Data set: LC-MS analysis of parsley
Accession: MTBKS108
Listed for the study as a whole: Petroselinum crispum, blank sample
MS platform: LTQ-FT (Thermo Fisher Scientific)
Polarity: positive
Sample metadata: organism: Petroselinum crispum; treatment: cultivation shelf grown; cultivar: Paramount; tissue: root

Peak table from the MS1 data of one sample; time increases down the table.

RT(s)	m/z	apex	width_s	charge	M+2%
302	614.321	4.6e4	20	-	-
302	962.246	4.6e4	6	-	-
302	964.826	4.5e4	6	-	-
302	517.718	4.4e4	6	-	-
302	519.212	4.3e4	6	1	-
302	691.108	4.0e4	9	-	-
302	843.097	4.0e4	6	-	-
302	562.953	4.0e4	6	-	-
302	552.891	3.9e4	15	-	-
302	967.421	3.8e4	6	-	-
302	614.330	3.7e4	6	-	-
302	614.741	3.5e4	6	-	-
302	562.073	3.5e4	6	-	-
302	516.974	3.4e4	6	-	-
302	552.898	3.4e4	6	-	-
302	750.205	3.2e4	6	-	-
302	561.196	3.2e4	6	-	-
302	747.089	3.2e4	6	-	-
302	560.322	3.1e4	6	-	-
302	675.751	3.1e4	6	-	-
302	612.647	3.0e4	6	-	-
302	673.221	2.9e4	6	-	-
302	959.678	2.9e4	6	-	-
302	518.464	2.9e4	6	-	-
302	677.022	2.9e4	6	-	-
562	267.012	7.6e4	19	-	-
562	614.346	5.4e4	6	-	-
562	552.918	4.4e4	10	-	-
564	552.908	3.7e4	8	-	-
564	394.930	3.3e4	8	-	-
567	192.062	6.1e4	11	-	-
569	151.035	3.0e4	9	-	-
570	614.305	1.2e5	15	-	-
570	691.090	1.1e5	10	-	-
572	614.294	8.3e4	6	-	-
572	241.998	7.7e4	17	-	-
572	502.620	6.4e4	10	-	-
572	491.607	3.1e4	12	-	-
572	460.725	2.8e4	7	-	-
573	192.061	7.3e4	13	-	-
573	502.612	5.9e4	15	-	-
575	280.993	3.1e4	15	-	-
576	400.939	5.3e4	16	-	-
576	595.924	2.8e4	16	-	-
578	192.061	1.2e5	22	1	11
579	197.040	5.4e4	13	-	-
579	652.914	3.9e4	6	-	-
579	355.980	3.1e4	16	-	-
579	640.890	3.0e4	20	-	-
581	502.626	1.1e5	20	-	-
581	151.035	5.8e4	12	-	-
581	309.974	5.6e4	15	-	-
581	368.593	4.9e4	31	-	-
581	653.912	4.8e4	21	-	-
581	612.885	4.3e4	26	-	-
581	1126.048	3.6e4	19	-	-
581	568.927	3.3e4	19	-	-
582	681.908	4.3e4	34	-	-
582	327.490	3.1e4	13	-	-
582	396.960	3.1e4	19	-	-
583	266.019	7.7e4	34	-	-
583	491.608	4.1e4	40	3	-
583	453.947	4.0e4	43	-	-
583	452.950	3.7e4	13	-	-
583	358.482	3.7e4	23	-	-
583	448.540	3.2e4	21	-	-
585	394.923	8.5e4	11	-	-
585	595.924	6.1e4	25	-	-
585	368.598	4.9e4	11	-	-
585	243.996	4.4e4	23	-	-
585	667.911	4.3e4	24	-	-
585	614.351	4.2e4	20	-	-
585	672.578	4.1e4	17	-	-
585	397.957	3.6e4	15	-	-
585	574.445	2.9e4	13	-	-
586	584.891	5.5e4	31	-	-
586	516.727	3.3e4	25	-	-
586	634.250	2.9e4	12	-	-
588	192.061	1.0e5	32	-	-
588	789.826	9.5e4	10	-	-
588	552.869	6.2e4	11	-	-
588	614.294	5.3e4	11	-	-
588	242.999	4.7e4	14	-	-
588	691.078	4.1e4	18	-	-
588	630.435	3.8e4	22	-	-
588	651.914	3.6e4	11	-	-
589	460.754	7.8e4	35	-	-
589	309.974	6.3e4	18	-	-
589	509.940	5.3e4	27	-	-
589	625.918	4.8e4	17	-	-
589	397.957	4.7e4	29	-	-
589	490.942	3.9e4	25	-	-
589	825.884	3.4e4	29	-	-
589	449.380	3.2e4	23	-	-
589	519.938	3.1e4	11	-	-
590	502.637	1.3e5	21	-	-
590	451.950	9.4e4	18	-	-
590	395.960	7.8e4	39	-	-
590	567.927	6.6e4	26	2	-
590	425.309	6.5e4	12	-	-
